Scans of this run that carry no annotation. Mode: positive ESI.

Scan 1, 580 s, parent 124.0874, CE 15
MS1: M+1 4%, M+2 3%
(124.0877; 100);
(124.0910; 36)

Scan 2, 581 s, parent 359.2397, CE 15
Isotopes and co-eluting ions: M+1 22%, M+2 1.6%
(359.2383; 100);
(193.9588; 10);
(349.3212; 8);
(177.1559; 7);
(357.3529; 6);
(222.9839; 6);
(249.3010; 5);
(314.2785; 5);
(232.2056; 5);
(268.2981; 5)

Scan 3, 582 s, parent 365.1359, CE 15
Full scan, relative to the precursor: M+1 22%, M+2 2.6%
(219.7430; 100);
(278.2878; 14);
(365.1370; 13);
(350.8788; 11);
(142.0237; 10);
(222.9089; 10);
(252.8540; 9);
(305.1760; 7);
(184.8903; 7);
(196.0728; 7)

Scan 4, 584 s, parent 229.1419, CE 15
(148.0878; 100);
(162.1019; 100);
(172.1019; 94);
(194.8320; 88);
(140.0716; 73);
(109.9551; 72);
(199.2450; 70);
(216.1642; 58);
(214.1025; 55);
(156.0777; 52)

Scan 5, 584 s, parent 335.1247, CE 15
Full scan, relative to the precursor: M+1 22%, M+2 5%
(198.8722; 100);
(153.0154; 97);
(233.0845; 86);
(212.1181; 83);
(142.1868; 59);
(279.1192; 52)

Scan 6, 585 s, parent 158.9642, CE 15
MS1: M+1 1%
(115.0527; 100);
(123.0810; 100);
(145.0768; 56);
(147.0949; 50);
(109.0750; 47)

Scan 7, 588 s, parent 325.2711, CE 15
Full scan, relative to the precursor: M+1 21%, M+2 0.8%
(325.2721; 100);
(135.0806; 15);
(184.8905; 14);
(311.0246; 12);
(284.0500; 11)

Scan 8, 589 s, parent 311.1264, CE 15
(227.0984; 100);
(200.0835; 72);
(150.1164; 70);
(232.1077; 67);
(171.1025; 63);
(269.1467; 60);
(177.0629; 46)

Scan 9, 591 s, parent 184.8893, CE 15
(112.9864; 100);
(159.1198; 90);
(134.0753; 86);
(134.0191; 83);
(149.8096; 76);
(150.1136; 76);
(133.8542; 66);
(105.0673; 55);
(160.1168; 55);
(142.1669; 52)

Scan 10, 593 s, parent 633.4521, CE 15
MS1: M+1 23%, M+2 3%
(352.9193; 100);
(410.4983; 79);
(633.4609; 75);
(457.7104; 67);
(616.5516; 65);
(210.8748; 57);
(353.2119; 48);
(164.9188; 46);
(518.8365; 46);
(226.8745; 43)

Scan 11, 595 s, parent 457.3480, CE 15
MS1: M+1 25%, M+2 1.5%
(457.3488; 100);
(184.8870; 23);
(179.0882; 11);
(107.0709; 10);
(318.9231; 9);
(192.1132; 8);
(261.2044; 8);
(262.8343; 8);
(445.9262; 8);
(250.2614; 8)

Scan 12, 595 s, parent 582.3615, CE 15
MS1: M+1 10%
(582.3679; 100);
(582.3533; 37);
(484.2593; 23);
(579.5247; 22);
(382.7740; 21);
(475.8158; 20);
(379.2183; 19);
(428.8311; 18);
(463.1682; 18);
(274.0947; 17)

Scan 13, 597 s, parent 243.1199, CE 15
(171.1058; 100);
(228.1340; 59);
(186.1245; 47);
(243.1199; 45);
(136.0806; 40);
(187.0888; 32);
(202.1447; 32);
(199.0971; 30)

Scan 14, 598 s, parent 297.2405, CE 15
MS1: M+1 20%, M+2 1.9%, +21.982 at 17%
(184.8911; 100);
(252.0915; 67);
(174.1003; 53);
(282.1472; 49);
(185.1211; 44);
(200.1208; 44);
(240.2323; 44);
(184.8870; 44)

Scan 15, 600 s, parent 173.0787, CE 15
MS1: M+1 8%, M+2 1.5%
(132.0804; 100);
(142.0529; 45);
(157.0948; 45);
(137.0925; 41);
(158.0956; 29);
(173.0781; 22);
(143.0767; 17)

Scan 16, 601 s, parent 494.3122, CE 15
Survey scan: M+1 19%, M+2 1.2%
(411.7172; 100);
(416.7443; 72);
(341.3216; 57);
(443.8920; 53);
(343.1330; 48);
(251.1055; 47);
(368.4180; 45);
(377.0478; 43);
(259.7116; 40);
(327.2894; 40)

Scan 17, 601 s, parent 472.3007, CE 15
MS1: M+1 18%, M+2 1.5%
(355.6599; 100);
(429.2927; 72);
(402.2991; 59);
(316.7958; 57);
(133.0338; 54);
(376.7834; 50);
(397.2861; 41);
(158.0322; 33);
(387.2876; 33);
(360.2563; 30)

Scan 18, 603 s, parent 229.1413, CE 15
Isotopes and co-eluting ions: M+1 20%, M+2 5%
(174.1308; 100);
(103.9102; 75);
(144.9138; 75);
(185.1169; 73);
(171.0654; 64);
(187.1264; 64);
(213.8022; 61);
(162.1073; 59);
(142.8480; 58);
(214.1189; 58)

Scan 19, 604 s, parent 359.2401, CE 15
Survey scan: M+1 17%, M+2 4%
(359.2399; 100);
(178.1231; 8);
(203.0718; 6);
(224.0328; 6);
(334.1269; 6);
(319.1757; 5);
(105.0710; 4);
(166.1561; 4);
(233.1151; 4);
(233.9838; 4)

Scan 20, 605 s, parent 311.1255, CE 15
(270.2740; 100);
(176.1633; 51);
(295.2512; 45);
(225.1023; 41);
(248.7242; 39);
(167.1086; 35);
(184.8904; 35);
(144.0947; 33);
(273.0243; 33);
(186.1280; 31)

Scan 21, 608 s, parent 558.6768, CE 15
(558.6780; 100);
(104.8512; 24);
(492.1309; 22);
(526.5513; 22);
(107.0888; 21);
(316.8468; 21);
(303.3714; 20);
(263.2202; 19);
(193.2063; 17);
(388.4638; 16)

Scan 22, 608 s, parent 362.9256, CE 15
(226.2267; 100);
(284.3542; 92);
(191.8669; 73);
(225.1302; 67);
(230.2715; 62);
(188.9792; 50);
(231.0250; 50);
(169.9389; 48);
(361.1762; 48);
(243.1011; 45)

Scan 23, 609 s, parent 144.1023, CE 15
(144.1037; 100);
(136.2851; 61);
(144.0999; 48)

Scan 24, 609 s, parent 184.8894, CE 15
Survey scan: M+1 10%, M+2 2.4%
(130.0730; 100);
(173.1071; 59);
(133.0760; 49);
(129.0658; 46)

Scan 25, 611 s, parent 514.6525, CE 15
(330.2343; 100);
(514.6592; 85);
(168.8040; 77);
(184.8890; 56);
(459.3777; 54);
(101.9112; 52);
(344.9281; 52);
(485.7597; 48);
(471.1963; 46);
(487.3020; 46)

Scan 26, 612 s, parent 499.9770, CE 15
(499.9803; 100);
(158.9648; 21);
(159.9664; 14);
(313.3161; 13);
(334.0257; 13);
(216.1952; 11);
(443.1277; 10);
(459.3518; 9);
(408.9544; 9);
(463.7999; 9)

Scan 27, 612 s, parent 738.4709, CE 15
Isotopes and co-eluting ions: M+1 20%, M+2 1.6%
(738.4756; 100);
(738.4628; 63);
(340.7843; 5);
(458.3233; 5);
(514.4852; 5);
(607.0327; 5);
(451.7799; 4);
(513.5988; 4);
(517.2179; 4);
(695.4391; 4)

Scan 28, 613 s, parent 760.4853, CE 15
(694.9448; 100);
(216.9220; 82);
(716.9513; 71);
(282.0473; 69);
(672.9388; 57);
(547.6646; 49);
(341.0131; 48);
(184.0729; 46);
(285.9720; 46);
(545.7125; 43)

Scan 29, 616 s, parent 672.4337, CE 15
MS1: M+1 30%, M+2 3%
(672.4330; 100);
(399.2984; 6);
(561.1306; 5);
(526.2489; 4);
(606.3880; 4);
(424.1015; 3);
(409.2251; 3);
(584.4064; 3);
(627.0657; 3);
(276.8686; 3)

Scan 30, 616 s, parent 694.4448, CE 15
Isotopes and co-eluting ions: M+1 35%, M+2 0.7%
(660.4058; 100);
(628.9116; 91);
(491.1057; 52);
(286.9495; 39);
(694.4537; 28);
(222.1560; 27);
(216.9229; 26);
(218.9180; 25);
(244.8929; 25);
(553.9481; 25)

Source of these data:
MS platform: Waters SYNAPT G2-S
